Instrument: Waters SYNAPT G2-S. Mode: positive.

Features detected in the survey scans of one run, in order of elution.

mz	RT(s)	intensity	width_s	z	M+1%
179.002	1585	7.4e2	10	-	-
889.233	1586	6.9e2	3	-	-
654.345	1586	6.1e2	27	-	-
253.017	1586	5.1e2	5	-	-
374.196	1586	5.0e2	14	-	-
339.159	1589	5.1e2	11	-	-
359.169	1589	5.5e2	4	-	-
822.350	1589	5.4e2	8	-	-
951.379	1589	5.1e2	8	-	-
751.226	1589	9.1e2	5	-	-
737.479	1589	7.7e2	8	1	41
374.379	1589	5.5e2	7	1	32
167.019	1589	4.4e2	12	-	-
514.535	1590	8.0e2	11	-	-
814.287	1590	5.6e2	6	-	-
242.032	1590	4.5e2	10	-	-
890.228	1590	4.3e2	7	-	-
987.416	1590	6.5e2	11	1	71
593.232	1590	6.1e2	6	-	-
790.324	1590	6.0e2	11	-	-
893.414	1590	5.7e2	10	1	66
710.211	1590	4.7e2	7	-	-
758.595	1590	4.4e2	24	-	-
641.326	1590	4.2e2	17	-	-
833.264	1590	4.2e2	7	-	-
911.329	1592	1.0e3	17	-	-
632.253	1592	9.2e2	14	-	-
1151.183	1592	6.0e2	6	-	-
413.135	1592	5.8e2	7	-	-
1029.444	1592	5.6e2	22	-	-
851.350	1592	5.0e2	6	-	-
494.353	1592	4.7e2	17	-	-
832.273	1592	4.5e2	8	-	-
229.996	1592	4.4e2	9	-	-
762.383	1594	6.5e2	26	-	-
402.408	1594	5.9e2	11	1	34
813.296	1595	6.9e2	7	-	-
791.327	1595	5.1e2	8	-	-
549.318	1595	5.1e2	11	-	-
267.017	1595	4.2e2	12	-	-
515.407	1595	4.2e2	14	-	-
813.288	1596	9.5e2	11	-	-
649.429	1596	8.6e2	7	1	46
613.315	1596	5.4e2	18	-	-
1046.369	1596	5.3e2	9	-	-
285.042	1597	6.8e2	36	-	-
649.422	1597	6.5e2	5	1	61
775.291	1597	5.6e2	9	1	44
196.976	1597	5.0e2	6	-	-
1028.432	1597	4.4e2	6	-	-
893.400	1597	4.3e2	12	-	-
641.332	1600	5.7e2	14	-	-
1151.526	1600	4.6e2	18	-	-
1090.422	1600	7.3e2	3	-	-
969.482	1600	6.5e2	16	-	-
814.302	1600	6.3e2	5	-	-
654.351	1600	4.8e2	8	-	-
589.428	1600	4.2e2	5	-	-
372.327	1601	4.4e2	5	-	-
593.209	1602	5.0e2	8	-	-
355.300	1602	7.4e2	9	-	-
243.017	1602	6.2e2	7	-	-
413.136	1602	4.9e2	23	-	-
523.419	1603	6.4e2	7	-	-
530.149	1603	5.7e2	4	-	-
847.654	1603	5.4e2	9	-	-
359.169	1603	4.2e2	9	-	-
831.280	1603	4.2e2	8	-	-
1151.349	1603	9.8e2	5	-	-
239.022	1603	5.6e2	9	-	-
479.391	1603	5.5e2	6	-	-
889.233	1603	5.4e2	21	1	80
1078.818	1603	5.4e2	5	-	-
654.339	1603	5.1e2	6	-	-
732.357	1603	4.9e2	14	-	-
181.034	1603	4.2e2	14	-	-
479.395	1604	7.8e2	10	-	-
846.650	1606	6.0e2	12	-	-
517.348	1606	5.3e2	6	-	-
969.474	1606	5.1e2	10	-	-
771.297	1610	7.8e2	6	-	-
1151.682	1610	5.9e2	16	-	-
814.292	1611	6.2e2	15	-	-
889.219	1611	4.7e2	4	-	-
347.316	1611	9.0e2	10	-	-
179.001	1612	1.0e3	38	-	-
731.359	1612	8.0e2	17	-	-
893.411	1612	8.0e2	6	-	-
614.228	1612	5.9e2	19	-	-
871.301	1612	5.8e2	10	-	-
549.319	1612	5.3e2	21	-	-
348.323	1612	4.8e2	11	-	-
612.245	1612	4.7e2	5	-	-
762.382	1612	7.0e2	9	-	-
867.371	1612	7.0e2	10	-	-
878.376	1612	6.2e2	12	-	-
928.450	1612	5.7e2	17	-	-
833.264	1612	4.9e2	4	-	-
1049.390	1612	4.6e2	2	-	-
753.324	1612	9.6e2	18	1	66
435.148	1612	7.7e2	3	-	-
818.408	1612	6.6e2	20	-	-
763.385	1612	5.7e2	1	-	-
595.221	1612	4.9e2	3	-	-
539.249	1612	4.8e2	9	-	-
1090.412	1612	6.6e2	11	1	43
511.364	1612	4.8e2	4	-	-
813.295	1613	6.4e2	2	-	-
772.298	1613	4.6e2	4	-	-
585.305	1614	8.9e2	65	-	-
1151.180	1614	6.5e2	4	-	-
655.344	1614	5.2e2	17	-	-
599.320	1614	4.2e2	12	-	-
1048.379	1614	6.7e2	3	1	54
253.016	1614	6.0e2	11	-	-
196.027	1615	5.0e2	5	-	-
911.330	1615	8.6e2	3	1	39
1028.451	1615	7.6e2	2	1	59
969.478	1615	7.5e2	2	1	37
894.410	1615	4.3e2	5	-	-
194.996	1616	9.6e2	38	-	-
987.426	1616	6.2e2	2	-	-
891.232	1616	4.3e2	9	-	-
577.242	1616	7.9e2	20	-	-
654.344	1616	7.0e2	12	-	-
243.017	1616	6.7e2	7	-	-
531.404	1616	6.0e2	8	-	-
613.314	1616	5.4e2	11	-	-
771.291	1616	5.1e2	3	-	-
716.321	1616	4.4e2	2	-	-
968.464	1616	4.2e2	1	-	-
209.011	1616	6.4e2	16	-	-
887.312	1616	6.0e2	5	-	-
433.167	1616	5.0e2	7	-	-
775.290	1616	5.0e2	7	-	-
1151.511	1616	5.0e2	1	-	-
871.309	1616	4.4e2	8	1	84
632.254	1617	9.7e2	7	-	-
252.017	1617	7.5e2	16	-	-
790.324	1617	6.6e2	21	-	-
339.160	1617	6.4e2	7	-	-
763.384	1617	5.6e2	9	-	-
236.021	1617	5.3e2	8	-	-
614.232	1617	4.5e2	8	-	-
1067.311	1621	4.5e2	11	-	-
212.022	1623	4.8e2	15	-	-
417.156	1624	8.5e2	4	-	-
1029.437	1624	4.7e2	9	-	-
754.318	1624	4.6e2	1	-	-
886.319	1624	4.2e2	3	-	-
986.416	1624	8.0e2	27	-	-
373.100	1624	6.6e2	3	-	-
892.400	1624	5.7e2	11	-	-
710.208	1624	4.2e2	3	-	-
818.417	1625	4.4e2	10	-	-
494.358	1625	7.4e2	2	-	-
553.278	1625	6.8e2	8	-	-
987.428	1625	4.6e2	6	-	-
642.328	1626	8.7e2	14	1	23
375.181	1626	7.9e2	4	1	28
539.252	1626	6.4e2	4	-	-
366.409	1626	5.3e2	25	-	-
892.425	1626	4.9e2	4	-	-
890.240	1626	4.8e2	3	-	-
359.173	1626	4.7e2	1	-	-
516.415	1626	5.2e2	4	-	-
102.091	1626	7.5e2	21	-	-
886.308	1626	5.7e2	7	1	71
242.033	1626	5.2e2	12	-	-
549.318	1627	4.3e2	5	-	-
1047.397	1627	9.5e2	4	1	62
598.313	1627	5.8e2	7	-	-
867.384	1628	4.4e2	4	-	-
1090.401	1629	4.2e2	14	-	-
313.073	1629	5.8e2	3	-	-
969.478	1630	7.9e2	30	-	-
268.980	1630	4.2e2	6	-	-
652.183	1630	8.8e2	4	1	49
88.076	1630	7.6e2	17	-	-
595.216	1630	7.1e2	6	-	-
613.318	1630	6.0e2	5	-	-
832.635	1630	5.7e2	6	-	-
214.252	1630	5.4e2	8	-	-
951.379	1630	4.4e2	21	-	-
832.277	1631	6.0e2	6	-	-
359.168	1636	4.3e2	11	-	-
297.079	1636	1.0e3	54	-	-
788.608	1636	4.4e2	6	-	-
1166.017	1636	8.4e2	4	2	73
1068.317	1636	6.2e2	1	-	-
1165.353	1636	6.1e2	6	-	-
436.148	1636	5.3e2	5	-	-
891.238	1636	4.9e2	10	-	-
228.269	1636	4.7e2	13	-	-
833.275	1636	4.3e2	1	-	-
255.032	1636	6.6e2	5	-	-
753.325	1637	8.9e2	8	-	-
460.478	1637	8.1e2	24	-	-
413.135	1637	6.3e2	3	-	-
889.229	1637	6.3e2	8	-	-
